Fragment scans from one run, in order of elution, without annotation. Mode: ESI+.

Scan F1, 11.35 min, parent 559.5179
[262.2141,34]
[559.5186,1000]

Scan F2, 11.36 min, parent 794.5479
[337.2872,110]
[495.2660,710]
[496.2713,217]
[551.3282,761]
[552.3313,514]
[552.4183,86]
[553.3292,86]
[607.3897,1000]
[608.3954,392]
[663.4586,407]
[664.4499,322]
[686.4134,80]
[728.4889,94]
[755.3466,129]

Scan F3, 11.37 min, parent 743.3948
[282.1804,83]
[325.3112,99]
[439.1968,79]
[495.2587,104]
[551.3403,186]
[599.5042,103]
[604.9147,63]
[647.4247,67]
[685.4384,1000]
[686.4430,496]
[687.4214,71]
[687.4492,85]
[713.5504,67]
[741.4973,141]

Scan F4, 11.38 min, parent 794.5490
[477.2061,148]
[490.3219,171]
[495.2580,289]
[551.3270,841]
[552.3398,352]
[553.3356,208]
[599.3764,166]
[607.3827,1000]
[608.4156,183]
[663.4483,490]
[664.4632,141]
[735.0234,164]
[756.3541,153]
[774.3770,183]

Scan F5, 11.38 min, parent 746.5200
[353.1779,135]
[487.4776,165]
[495.3000,216]
[551.3256,887]
[551.3775,339]
[552.0592,190]
[553.3356,171]
[607.3793,139]
[607.4297,149]
[655.4246,133]
[665.4738,159]
[685.4431,1000]
[686.4395,807]
[743.6797,192]

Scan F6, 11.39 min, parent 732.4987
[285.0040,78]
[311.2892,98]
[340.0940,85]
[357.0709,83]
[495.2715,92]
[551.3271,233]
[563.2734,82]
[607.3905,206]
[608.3904,243]
[663.4523,89]
[728.4939,482]
[728.6424,85]
[729.4916,1000]
[730.4870,422]

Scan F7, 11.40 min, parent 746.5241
[325.3129,153]
[439.1966,139]
[495.2708,308]
[523.3917,143]
[551.3234,330]
[552.3275,257]
[607.3941,426]
[608.4007,294]
[663.4547,313]
[664.4421,181]
[685.4349,1000]
[686.4390,659]
[687.4276,334]
[743.5021,193]

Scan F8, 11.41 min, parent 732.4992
[181.0518,89]
[276.1333,81]
[405.2166,50]
[454.1925,49]
[477.3179,48]
[607.4017,52]
[663.4570,73]
[667.3298,52]
[676.3219,77]
[687.4464,63]
[719.5280,50]
[728.4863,853]
[729.4836,1000]
[730.5146,215]

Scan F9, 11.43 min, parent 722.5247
[327.0769,65]
[453.2173,202]
[454.2219,41]
[495.2650,83]
[551.3257,100]
[579.3572,610]
[580.3605,152]
[581.3639,60]
[607.3902,68]
[608.3965,41]
[685.4333,160]
[705.4980,1000]
[706.5014,416]
[707.5038,136]

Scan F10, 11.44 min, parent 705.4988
[327.0792,203]
[453.2161,519]
[454.2175,113]
[551.3224,106]
[579.3575,1000]
[580.3602,317]
[607.3897,129]
[685.4397,43]
[686.4597,51]
[705.5042,681]

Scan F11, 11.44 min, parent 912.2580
[239.0929,555]
[299.0604,755]
[300.0678,379]
[302.0582,289]
[355.0659,952]
[356.0779,296]
[357.0686,1000]
[358.0649,282]
[359.0232,437]
[360.0313,459]
[361.0229,634]
[429.0888,315]
[430.0876,284]
[431.0850,831]

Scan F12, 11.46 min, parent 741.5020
[301.2103,84]
[324.2976,61]
[331.2019,78]
[390.2512,89]
[598.4887,79]
[599.5009,94]
[600.5090,93]
[612.9205,75]
[685.4368,201]
[686.4291,120]
[707.5195,84]
[712.5461,54]
[739.5884,79]
[741.5021,1000]

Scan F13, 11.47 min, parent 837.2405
[207.0302,419]
[209.0290,318]
[222.0828,299]
[281.0483,718]
[299.0598,1000]
[300.0793,372]
[355.0682,996]
[356.0700,628]
[357.0642,395]
[359.0255,395]
[361.0280,310]
[415.0346,479]
[417.0354,509]
[833.6024,348]

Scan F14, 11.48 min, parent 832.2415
[221.0869,121]
[225.0402,169]
[239.0939,368]
[240.0942,102]
[281.0506,225]
[285.0094,116]
[299.0605,386]
[300.0607,280]
[341.0169,97]
[355.0692,1000]
[356.0659,217]
[359.0253,313]
[415.0352,165]
[416.0359,191]

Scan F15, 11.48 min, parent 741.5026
[220.1792,108]
[308.1659,69]
[323.2704,83]
[332.1847,129]
[503.3126,77]
[510.2814,107]
[545.3578,88]
[599.4965,277]
[648.4182,71]
[657.4800,113]
[685.4575,70]
[720.5121,86]
[739.4813,158]
[741.5045,1000]

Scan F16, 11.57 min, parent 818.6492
[249.0725,124]
[503.3293,125]
[550.4174,146]
[564.3642,112]
[605.5444,143]
[642.4360,170]
[662.5440,125]
[664.5403,141]
[705.4880,146]
[707.5120,124]
[799.3815,115]
[815.5541,158]
[816.5040,146]
[818.6416,1000]

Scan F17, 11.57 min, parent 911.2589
[240.0931,358]
[281.0449,312]
[301.0602,472]
[302.0556,384]
[341.0209,352]
[355.0750,714]
[356.0715,1000]
[357.0696,958]
[359.0281,751]
[360.0269,640]
[361.0199,332]
[429.0881,611]
[430.0873,795]
[431.0863,354]

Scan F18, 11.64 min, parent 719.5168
[327.1051,74]
[339.1818,56]
[453.2142,282]
[454.2347,124]
[579.3582,815]
[580.3673,224]
[597.3627,74]
[657.8286,69]
[665.4016,54]
[705.5034,1000]
[705.9243,57]
[706.5002,261]
[717.4387,54]
[719.5199,99]

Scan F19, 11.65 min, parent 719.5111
[193.1894,52]
[238.0701,48]
[327.0738,96]
[453.2227,218]
[579.3597,491]
[580.3615,142]
[705.4993,1000]
[706.5052,170]
[716.0496,49]
[716.6144,42]
[717.4311,63]
[719.5103,66]

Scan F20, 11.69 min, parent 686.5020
[229.1865,500]
[283.2821,824]
[313.2065,514]
[332.2057,486]
[400.3259,521]
[429.1525,451]
[488.3319,394]
[542.3752,500]
[555.3698,507]
[595.4883,430]
[615.5123,774]
[616.5024,746]
[666.6388,1000]
[667.6414,676]

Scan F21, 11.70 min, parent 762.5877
[184.0732,381]
[239.0934,174]
[323.2010,184]
[361.2122,171]
[492.3264,157]
[579.3524,357]
[580.3719,189]
[650.4573,400]
[681.9468,186]
[705.4971,1000]
[706.6591,149]
[760.5546,230]
[761.0524,395]
[762.5935,707]

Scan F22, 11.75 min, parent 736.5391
[233.1740,136]
[242.1283,148]
[327.0763,195]
[391.2046,166]
[453.2249,242]
[467.2310,192]
[579.3599,312]
[593.3783,562]
[594.3777,177]
[718.5084,224]
[719.5123,1000]
[720.5268,484]
[721.5202,279]
[722.5345,124]

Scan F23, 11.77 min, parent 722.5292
[327.0742,224]
[453.2202,385]
[454.7901,123]
[579.3525,1000]
[580.3630,571]
[593.3757,159]
[705.5007,707]
[706.5066,427]
[707.5037,130]
[719.5068,280]
[719.5477,211]
[720.3120,144]
[720.5490,167]
[720.6395,171]

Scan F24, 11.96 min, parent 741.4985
[223.0985,60]
[259.2429,48]
[262.2624,51]
[263.2314,70]
[359.0269,65]
[540.4110,55]
[573.3313,49]
[575.4996,52]
[712.2968,50]
[720.5297,131]
[721.5247,94]
[738.4546,76]
[739.0186,53]
[741.4926,1000]

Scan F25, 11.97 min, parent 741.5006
[209.1051,46]
[228.9956,47]
[239.0526,67]
[308.2901,72]
[327.2276,52]
[382.2332,75]
[594.3600,46]
[594.3871,63]
[599.4949,93]
[622.4214,57]
[720.5270,105]
[721.5200,47]
[739.5292,50]
[741.5021,1000]

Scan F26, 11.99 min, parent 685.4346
[305.3309,141]
[313.1994,130]
[402.3322,112]
[429.0831,106]
[475.0126,125]
[525.3557,156]
[551.3206,99]
[608.3968,91]
[680.8521,93]
[682.4711,173]
[683.4435,96]
[683.5517,307]
[683.6250,110]
[685.4375,1000]

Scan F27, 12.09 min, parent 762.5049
[184.0772,783]
[185.0777,194]
[439.2129,143]
[599.5051,487]
[600.4974,127]
[621.4852,1000]
[622.4846,415]
[623.4922,195]
[719.4634,554]
[720.4686,232]
[759.5561,146]
[760.4771,201]
[760.5724,125]
[762.4984,540]

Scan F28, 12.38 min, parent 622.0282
[204.9768,105]
[274.9307,95]
[408.7547,96]
[443.3520,117]
[450.8108,114]
[456.2502,102]
[475.6527,108]
[496.2599,108]
[510.7151,101]
[539.9989,149]
[541.7059,97]
[549.2296,141]
[549.6163,101]
[622.0297,1000]

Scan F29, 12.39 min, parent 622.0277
[192.8724,86]
[232.9256,94]
[290.8479,84]
[336.8012,99]
[393.9688,92]
[404.7202,117]
[438.9941,88]
[458.8030,87]
[513.8408,96]
[531.1938,93]
[540.0018,88]
[545.1279,92]
[598.7308,96]
[622.0269,1000]

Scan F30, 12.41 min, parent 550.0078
[232.9011,695]
[340.9527,656]
[371.3020,794]
[379.7117,855]
[382.9470,641]
[399.2580,1000]
[402.2542,656]
[406.9793,924]
[408.7999,687]
[420.8253,679]
[433.4825,763]
[438.7595,733]
[446.7631,649]
[471.4736,847]

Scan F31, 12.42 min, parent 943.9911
[264.9270,81]
[280.9272,58]
[324.9035,56]
[337.8001,71]
[404.2259,103]
[584.2452,95]
[585.8272,68]
[686.5831,64]
[688.6417,59]
[734.6287,62]
[743.5042,87]
[834.7820,58]
[923.2651,83]
[943.9977,1000]

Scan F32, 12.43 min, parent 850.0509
[210.9679,125]
[229.0332,108]
[528.8650,125]
[588.8399,164]
[594.6894,105]
[610.7604,99]
[625.6478,182]
[626.9097,244]
[636.6188,119]
[681.1384,116]
[727.7703,159]
[808.0007,1000]
[808.9677,108]
[809.0377,126]

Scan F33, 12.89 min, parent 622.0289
[323.0013,102]
[335.8904,76]
[336.7727,72]
[345.8404,108]
[359.8859,77]
[393.9703,81]
[413.9774,70]
[428.1878,107]
[455.9858,73]
[456.0764,101]
[478.9662,75]
[540.0032,181]
[568.7850,100]
[622.0331,1000]

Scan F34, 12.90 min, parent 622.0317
[207.9859,80]
[288.8457,76]
[290.9259,112]
[291.9411,82]
[356.8395,77]
[374.0213,76]
[376.8363,81]
[380.2553,106]
[393.9799,144]
[407.8247,96]
[468.7856,77]
[540.0042,308]
[606.2197,87]
[622.0267,1000]

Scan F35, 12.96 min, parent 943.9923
[431.1583,80]
[604.7358,96]
[630.6377,108]
[643.9135,88]
[672.6780,111]
[713.1674,63]
[721.8758,73]
[731.0341,79]
[733.6662,51]
[734.7514,67]
[742.6528,70]
[770.4067,162]
[817.4266,96]
[943.9847,1000]

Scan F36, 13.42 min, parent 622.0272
[269.9982,117]
[277.0323,104]
[289.9478,111]
[298.8910,99]
[335.1030,83]
[364.9631,133]
[398.3869,159]
[405.8712,124]
[467.0030,96]
[477.9975,152]
[482.8695,84]
[489.0196,98]
[540.0089,241]
[622.0250,1000]

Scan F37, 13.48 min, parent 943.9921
[244.8788,78]
[322.9951,81]
[384.8298,82]
[500.9398,88]
[593.0369,104]
[639.8770,65]
[664.8179,59]
[671.0323,72]
[711.1462,93]
[720.6901,86]
[722.8139,64]
[724.6959,58]
[724.7891,56]
[943.9925,1000]

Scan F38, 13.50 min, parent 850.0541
[277.1724,107]
[396.8838,83]
[494.7930,102]
[515.9555,94]
[525.7973,94]
[539.5358,85]
[608.0449,94]
[645.1497,91]
[648.8196,104]
[670.8084,104]
[696.8745,139]
[808.0027,1000]
[809.0068,337]
[809.1988,80]

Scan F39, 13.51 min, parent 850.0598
[500.4749,122]
[562.7474,148]
[563.8526,122]
[564.4027,169]
[577.8736,96]
[610.7458,134]
[611.1749,180]
[620.1200,104]
[624.0109,139]
[648.7735,137]
[721.8234,100]
[768.8458,111]
[807.9956,1000]
[809.0087,139]

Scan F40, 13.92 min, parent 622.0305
[332.9452,143]
[374.0520,157]
[380.8420,111]
[386.0778,140]
[395.8997,103]
[401.0562,99]
[410.8646,152]
[436.8811,113]
[448.9350,153]
[519.1489,135]
[540.0067,329]
[541.0038,120]
[568.0288,142]
[622.0297,1000]

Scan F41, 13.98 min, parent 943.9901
[355.9534,82]
[473.7693,101]
[547.0260,82]
[562.0784,38]
[609.9383,72]
[620.0208,78]
[648.7255,63]
[667.8920,36]
[733.7524,44]
[735.7407,46]
[735.9302,60]
[774.5349,52]
[889.7825,82]
[943.9875,1000]

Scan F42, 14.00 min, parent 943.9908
[279.0730,157]
[530.8342,99]
[598.5961,116]
[628.7883,58]
[664.2178,170]
[682.7180,81]
[691.5828,102]
[704.7637,73]
[719.9427,68]
[736.2428,115]
[780.6678,103]
[807.9884,60]
[828.9642,74]
[944.0009,1000]

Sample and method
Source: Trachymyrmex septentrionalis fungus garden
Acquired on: maXis
Sample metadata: material: fungus garden; extract: dichloromethane/methanol; method: C18 reversed phase, ESI, maXis Q-TOF
Data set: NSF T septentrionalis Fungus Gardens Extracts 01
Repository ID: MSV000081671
